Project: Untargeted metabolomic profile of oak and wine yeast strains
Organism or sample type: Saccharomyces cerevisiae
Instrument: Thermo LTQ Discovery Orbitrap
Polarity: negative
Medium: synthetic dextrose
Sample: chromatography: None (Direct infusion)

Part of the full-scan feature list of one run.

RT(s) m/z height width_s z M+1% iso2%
8 330.851 2.4e5 6 - - -
8 281.248 1.4e5 9 - - -
8 163.961 8.8e4 13 - - -
8 164.049 6.0e4 11 - - -
8 72.853 5.4e4 16 - - -
8 428.818 4.7e4 3 - - -
8 332.847 3.2e4 3 - - -
8 81.647 2.5e4 4 - - -
8 98.956 4.5e5 9 - - -
8 656.154 2.7e5 7 3 103 -
8 196.923 1.6e5 6 - - -
8 352.833 1.2e5 7 - - -
8 163.978 9.2e4 4 - - -
8 102.056 9.0e4 11 - - -
8 164.060 7.7e4 5 - - -
8 98.965 7.5e4 6 - - -
8 72.894 5.0e4 3 - - -
8 218.905 4.5e4 6 - - -
8 485.843 3.9e4 3 - - -
9 96.960 1.0e7 3 - - -
9 194.928 2.2e6 7 - - -
9 227.202 1.2e6 8 1 14 -
9 79.958 9.9e5 7 - - -
9 89.025 4.2e5 15 - - -
9 368.807 3.7e5 8 - - -
9 216.909 3.3e5 9 - - -
9 655.489 3.0e5 3 - - -
9 91.040 2.6e5 8 - - -
9 171.139 2.2e5 9 - - -
9 326.596 2.1e5 8 - - -
9 325.184 1.5e5 7 - - -
9 253.217 1.3e5 7 - - -
9 119.035 1.3e5 15 - - -
9 234.878 1.1e5 9 - - -
9 271.228 1.1e5 9 - - -
9 655.277 1.0e5 2 - - -
9 370.804 7.7e4 8 - - -
9 87.009 7.6e4 14 - - -
9 118.051 5.6e4 8 - - -
9 163.913 5.3e4 2 - - -
9 72.845 5.0e4 8 - - -
9 116.072 4.7e4 12 - - -
9 195.927 4.2e4 4 - - -
9 292.895 3.7e4 3 - - -
9 656.015 4.3e5 4 - - -
9 655.987 4.0e5 2 - - -
9 311.168 1.6e5 10 - - -
9 164.011 1.4e5 3 - - -
9 72.893 7.3e4 7 - - -
9 72.887 5.6e4 8 - - -
9 215.033 4.7e4 8 - - -
9 419.547 3.4e4 3 - - -
9 72.841 2.8e4 5 - - -
10 163.982 1.0e5 3 - - -
10 655.572 8.8e4 3 - - -
10 656.070 3.7e5 7 - - -
10 655.838 3.5e5 8 - - -
10 504.728 9.8e4 7 - - -
10 466.773 7.6e4 7 - - -
10 233.883 5.0e4 3 - - -
10 81.953 4.8e4 7 - - -
11 96.960 9.1e6 3 - - -
11 655.908 4.3e5 3 - - -
11 655.976 3.3e5 3 - - -
11 78.959 1.3e5 12 - - -
11 655.297 7.6e4 4 - - -
11 679.572 5.3e4 5 - - -
11 88.041 5.0e4 12 - - -
11 232.883 2.2e6 8 - - -
11 194.937 6.0e5 5 - - -
11 59.014 1.4e5 14 - - -
11 234.883 9.0e4 7 - - -
11 656.421 8.2e4 2 - - -
11 163.938 8.1e4 7 - - -
11 97.960 7.2e4 8 - - -
11 422.230 5.7e4 8 - - -
11 72.862 5.6e4 14 - - -
12 314.979 2.3e5 11 - - -
12 71.014 2.0e5 10 - - -
12 450.902 1.8e5 7 - - -
12 163.988 1.1e5 4 - - -
12 259.022 9.0e4 12 - - -
12 655.117 4.3e4 4 - - -
12 434.928 3.8e4 6 - - -
12 656.168 3.9e5 9 - - -
12 656.295 2.9e5 3 - - -
12 495.042 1.9e5 11 - - -
12 656.471 1.7e5 2 - - -
12 164.041 9.2e4 3 - - -
12 404.044 4.5e4 9 - - -
12 289.033 4.1e4 6 - - -
12 655.740 4.3e5 7 - - -
12 132.030 9.9e4 6 - - -
12 163.911 5.7e4 10 - - -
12 72.845 5.6e4 5 - - -
12 532.997 5.0e4 7 - - -
12 72.861 4.9e4 6 - - -
12 72.855 4.7e4 16 - - -
12 81.651 2.6e4 3 - - -
13 277.023 6.6e5 5 1 5 -
